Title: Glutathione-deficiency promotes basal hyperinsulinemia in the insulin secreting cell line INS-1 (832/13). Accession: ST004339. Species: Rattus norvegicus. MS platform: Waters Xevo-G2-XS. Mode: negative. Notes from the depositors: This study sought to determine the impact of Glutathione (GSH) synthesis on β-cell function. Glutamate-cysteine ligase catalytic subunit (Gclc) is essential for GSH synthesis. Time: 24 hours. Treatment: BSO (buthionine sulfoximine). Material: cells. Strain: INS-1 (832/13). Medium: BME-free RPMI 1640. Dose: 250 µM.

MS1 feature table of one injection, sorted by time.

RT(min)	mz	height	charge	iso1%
3.76	201.070	3.5e4	-	-
3.76	513.110	1.8e4	1	19
3.76	158.027	9.7e3	1	12
3.77	167.082	1.2e4	1	10
3.77	436.104	9.8e3	1	22
3.77	303.017	9.1e3	1	13
3.77	330.037	6.4e3	-	-
3.77	267.067	2.0e4	1	13
3.77	197.807	8.6e3	-	-
3.79	130.086	1.4e4	1	8
3.81	619.289	5.4e4	1	28
3.81	190.175	5.7e3	-	-
3.81	235.039	1.8e4	-	-
3.81	258.922	5.3e3	1	18
3.82	599.320	3.8e4	1	26
3.82	195.810	6.6e3	-	-
3.84	597.304	2.0e4	1	27
3.85	237.138	5.0e4	-	-
3.85	236.133	2.2e4	-	-
3.85	227.103	5.1e3	1	18
3.85	258.056	5.1e3	-	-
3.87	215.081	1.4e4	1	14
3.88	167.012	1.3e4	1	5
3.88	526.287	7.3e3	1	26
3.90	619.290	3.3e4	1	27
3.90	571.289	1.6e4	1	23
3.90	221.841	4.9e3	1	10
3.90	160.841	1.9e4	-	-
3.91	162.838	2.0e4	-	-
3.91	201.025	1.3e4	1	19
3.91	257.819	7.8e3	-	-
3.91	599.320	2.2e4	1	27
3.91	219.845	7.8e3	-	-
3.93	253.051	8.7e3	-	-
3.93	597.304	1.4e4	1	32
3.93	253.048	9.5e3	1	12
3.94	526.397	6.9e3	-	-
3.94	255.232	8.7e3	-	-
3.95	241.168	5.6e3	-	-
3.95	263.106	9.6e3	1	17
